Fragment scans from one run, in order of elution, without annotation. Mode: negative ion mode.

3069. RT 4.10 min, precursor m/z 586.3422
152.992 4
197.050 2
222.029 2
241.008 4
255.234 14
268.793 2
315.039 7
391.205 4
391.233 4
451.291 2
495.327 2
526.287 2
526.329 4
527.306 2
556.255 2
556.318 7
556.361 2
571.282 100
571.362 4
572.266 4
572.296 7
573.891 2
586.345 26

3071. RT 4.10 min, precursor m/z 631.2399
164.069 7
300.964 7
327.991 7
391.230 7
408.120 13
408.137 7
409.132 7
410.116 7
410.133 7
487.149 7
569.268 7
571.298 100
572.313 7
573.285 13
586.342 13
631.249 7

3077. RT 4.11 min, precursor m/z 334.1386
46.995 50
68.994 100
112.975 50
112.988 50

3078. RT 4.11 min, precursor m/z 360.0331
85.031 100
138.988 100
162.986 100
190.054 100
200.143 100
223.006 100
316.145 100

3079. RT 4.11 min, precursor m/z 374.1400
41.996 100
171.072 100
210.114 100
215.056 100
330.089 100
330.117 100

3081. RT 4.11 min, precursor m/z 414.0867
59.014 45
83.010 30
85.009 30
89.026 45
97.033 15
100.038 30
101.022 15
115.015 15
118.980 45
119.029 30
120.979 15
130.060 15
132.989 15
138.991 30
142.044 30
145.027 74
154.047 30
157.032 30
160.995 15
162.984 30
169.025 15
169.038 15
174.983 30
179.004 45
184.072 15
186.985 45
187.046 100
193.000 74
217.047 74
223.010 85
228.068 45
247.069 30
262.040 74
307.084 60
318.104 60
408.135 30

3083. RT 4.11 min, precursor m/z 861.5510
83.019 5
85.010 5
127.016 2
142.053 17
145.032 12
154.049 5
157.033 5
166.037 2
167.050 2
168.047 2
187.044 15
198.057 7
210.047 2
217.047 14
217.063 12
228.070 16
229.051 2
246.069 2
247.058 49
288.085 7
288.099 5
318.096 2
330.101 7
347.022 2
348.112 100
349.109 2
431.143 5
449.157 38
450.176 2
861.553 19

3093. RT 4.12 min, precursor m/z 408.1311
43.001 3
59.015 3
61.009 3
71.009 6
71.016 7
72.008 3
83.011 4
85.007 22
89.021 6
100.039 21
101.024 7
103.057 7
113.030 6
115.018 4
119.038 7
126.059 3
136.040 4
142.052 8
145.032 40
147.044 48
154.054 6
157.031 15
164.071 100
168.045 7
169.036 7
187.042 39
198.057 7
203.084 4
205.053 7
217.051 52
228.065 33
247.062 6
277.076 4
307.083 49
318.106 41
408.134 39

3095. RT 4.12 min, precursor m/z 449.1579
55.021 2
59.017 1
83.015 10
85.010 9
89.026 1
100.039 7
101.024 2
119.035 3
126.054 1
127.022 2
142.052 25
145.034 19
154.050 7
157.033 3
166.053 2
168.047 3
169.028 2
184.066 2
187.042 25
198.059 4
203.082 3
210.059 4
217.055 23
228.068 21
246.073 3
247.062 93
248.063 2
288.087 4
312.092 2
318.103 3
330.093 2
347.108 2
348.108 100
349.111 3
431.154 2
449.156 30

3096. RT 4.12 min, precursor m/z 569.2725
83.014 10
85.015 6
100.039 4
101.023 4
103.020 4
119.041 4
127.020 4
142.051 46
145.030 18
152.995 4
154.054 6
166.055 4
168.047 6
186.044 4
187.040 22
198.059 4
210.059 4
217.051 22
228.065 18
241.010 8
246.073 4
247.064 97
253.215 8
254.220 4
261.024 4
262.045 4
288.087 6
315.046 8
330.106 8
347.006 4
348.108 100
349.119 6
389.220 4
431.145 4
449.162 30
569.264 54

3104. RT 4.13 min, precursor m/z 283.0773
45.995 2
61.988 100

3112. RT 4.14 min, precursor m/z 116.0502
42.998 33
116.052 100

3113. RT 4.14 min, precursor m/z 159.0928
41.004 50
59.011 100
99.924 100
116.051 50
116.932 100
131.071 50

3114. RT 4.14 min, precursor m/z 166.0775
63.965 100
72.011 50
74.018 50
103.050 50
105.061 100

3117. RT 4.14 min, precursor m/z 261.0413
59.016 31
71.009 16
74.023 62
89.019 16
100.042 62
101.029 16
103.055 16
104.058 16
116.049 92
119.037 31
129.050 16
130.060 16
142.064 46
142.076 16
144.078 16
146.025 16
148.051 46
158.058 16
159.086 46
159.098 16
164.058 16
165.075 31
186.057 31
203.082 100
225.068 16

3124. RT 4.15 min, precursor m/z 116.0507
116.052 100

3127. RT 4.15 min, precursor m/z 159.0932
59.010 33
84.937 67
99.927 100
99.934 33
116.927 67

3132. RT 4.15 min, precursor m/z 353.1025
59.016 7
85.009 5
85.014 5
89.023 2
100.038 7
101.026 2
115.004 2
115.025 5
119.037 5
127.018 5
132.012 100
142.054 5
145.029 7
145.039 2
149.051 2
157.030 5
164.067 2
165.069 5
187.046 9
203.082 2
217.024 2
217.055 7
247.053 7
247.066 5
247.075 9
348.106 2

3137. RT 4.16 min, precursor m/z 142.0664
42.001 100
58.032 50
59.016 50
60.021 50
116.054 50

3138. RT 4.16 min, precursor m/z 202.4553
55.022 2
59.014 2
72.009 2
74.025 21
116.052 100
130.061 2
142.067 21
157.075 2
158.063 2

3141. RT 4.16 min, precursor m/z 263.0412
59.011 23
74.023 57
104.052 11
116.052 100
130.063 11
142.069 57
148.050 11
159.089 23
159.096 23
165.071 11
203.082 34
225.062 11

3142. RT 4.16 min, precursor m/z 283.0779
61.988 100

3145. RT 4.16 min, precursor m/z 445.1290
74.027 5
89.018 2
102.054 5
116.048 3
130.061 2
142.073 3
146.044 100
147.048 2
159.096 6
190.071 55
191.068 2
196.055 2
203.082 85
204.086 2
222.005 2
241.041 34
242.041 5
385.194 2
445.124 3

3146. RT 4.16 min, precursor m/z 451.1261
58.032 9
83.014 9
83.020 3
84.015 3
85.010 6
100.039 6
125.042 3
127.020 3
130.068 6
142.056 12
143.056 9
145.034 15
146.039 9
154.047 6
169.036 3
170.033 3
184.062 3
187.044 9
187.111 6
188.039 3
189.048 6
203.086 15
218.058 6
219.059 12
225.066 100
226.067 6
229.077 6
230.071 6
241.032 6
247.064 29
248.059 15
249.067 29
290.094 6
348.106 9
349.100 12
350.119 37

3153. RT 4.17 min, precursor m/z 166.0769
72.011 19
74.013 11
74.019 4
77.042 8
79.957 4
88.040 4
91.055 11
101.034 4
103.058 100
104.055 4
105.058 4
118.070 4
121.032 8
147.046 19
149.051 4
164.063 4

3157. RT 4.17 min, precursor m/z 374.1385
41.998 14
46.998 27
71.010 14
89.025 14
114.054 14
122.022 14
147.046 68
164.072 100
167.045 14
170.025 27
210.126 27
215.045 27
238.117 14
330.098 14

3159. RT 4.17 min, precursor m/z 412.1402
74.024 3
84.041 2
89.023 3
102.055 12
103.063 2
110.026 2
128.029 2
146.044 100
147.046 27
190.071 78
191.078 39
225.060 3

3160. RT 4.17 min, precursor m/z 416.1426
74.023 3
89.022 4
102.056 12
146.044 100
147.046 4
190.069 50
191.072 9
225.060 2

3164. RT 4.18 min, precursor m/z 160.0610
42.001 50
59.012 100
59.020 100
88.042 100
116.927 100
117.931 50

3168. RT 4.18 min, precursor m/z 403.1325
43.020 1
58.029 3
59.020 1
73.031 1
74.023 2
74.031 2
84.046 2
89.025 3
102.054 12
110.012 1
128.037 3
130.085 2
146.048 100
147.049 2
163.036 1
164.071 1
181.047 2
181.062 1
182.050 2
182.062 3
190.036 4
190.071 86
191.074 1
203.074 1
212.053 1
225.049 1
315.086 1
322.063 1
359.092 1

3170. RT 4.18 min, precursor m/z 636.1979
164.071 20
225.060 80
241.032 40
388.079 100
407.116 20
432.085 20
432.105 80
432.140 20
449.153 20
592.156 40
606.324 80
606.369 20
618.313 20
636.197 40

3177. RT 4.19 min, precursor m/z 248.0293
43.019 7
58.032 7
71.015 2
72.008 5
74.023 16
84.048 2
102.059 15
103.053 2
116.049 100
128.031 5
130.068 7
142.068 18
146.044 34
147.043 2
147.056 2
157.070 5
164.076 5
190.065 2
203.076 2

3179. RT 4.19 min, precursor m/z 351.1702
58.030 2
59.016 37
71.014 3
83.014 2
88.040 51
89.026 17
100.039 18
101.027 12
119.034 26
130.053 38
130.087 100
142.051 4
147.049 6
164.071 13

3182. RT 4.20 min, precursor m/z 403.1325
43.019 3
59.018 2
71.015 2
74.023 2
89.026 5
100.044 5
101.026 4
102.054 10
103.054 3
119.034 9
128.034 2
146.046 100
147.046 12
164.069 75
181.045 2
182.052 2
190.073 79
212.057 2

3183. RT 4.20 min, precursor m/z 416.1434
58.029 1
71.014 1
74.025 3
84.044 1
89.021 4
102.054 9
110.026 1
128.037 4
130.076 1
130.090 1
146.048 100
147.051 3
164.065 3
190.040 1
190.073 99
191.072 3
195.035 3
203.076 1
285.075 1
356.124 1
403.117 3

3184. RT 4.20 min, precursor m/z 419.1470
43.000 3
43.016 3
59.012 3
74.023 3
77.006 3
78.958 3
83.016 3
85.009 10
89.022 3
102.051 7
128.036 7
128.069 7
145.034 7
146.046 100
148.027 7
154.030 13
154.044 3
154.070 60
172.041 7
190.054 10
190.075 87
191.078 3
198.057 31
199.069 3
203.084 7
216.066 7
244.067 3
256.094 3
256.110 3
258.079 7
274.071 3
318.096 10
356.148 3
419.145 13

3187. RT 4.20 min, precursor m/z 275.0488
43.021 7
58.030 11
61.991 25
74.029 19
84.044 7
84.053 7
89.030 15
102.058 69
128.037 4
146.053 100
190.081 24

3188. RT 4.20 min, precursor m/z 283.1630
45.992 1
61.988 100
130.089 7

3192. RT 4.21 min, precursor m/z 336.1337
71.015 16
72.007 16
74.028 16
87.005 16
89.015 16
93.036 16
94.929 31
103.058 16
114.929 16
115.000 16
115.018 16
119.034 16
119.047 16
130.084 100
144.079 16
147.031 16
147.044 47
155.060 47
163.038 16
164.065 78
164.083 31
180.065 62
184.014 16
186.038 16
204.084 31
205.085 31

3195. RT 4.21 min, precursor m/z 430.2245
43.001 4
59.011 7
83.014 4
84.010 4
84.018 7
85.007 4
101.026 4
116.049 15
117.052 7
125.029 4
126.054 4
130.063 7
130.085 11
142.053 4
142.064 4
142.073 4
144.032 7
145.032 7
154.052 15
154.058 4
159.097 7
160.092 7
174.073 4
184.052 4
186.044 4
190.065 7
203.078 100
204.086 65
205.083 4
217.067 4
225.060 59
226.063 20
228.070 7
261.040 7
408.131 7
430.227 65

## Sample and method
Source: Homo sapiens
MS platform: ABI Sciex 6600 TripleTOF
Genotype: wild type
Material: Cultured cells
Strain: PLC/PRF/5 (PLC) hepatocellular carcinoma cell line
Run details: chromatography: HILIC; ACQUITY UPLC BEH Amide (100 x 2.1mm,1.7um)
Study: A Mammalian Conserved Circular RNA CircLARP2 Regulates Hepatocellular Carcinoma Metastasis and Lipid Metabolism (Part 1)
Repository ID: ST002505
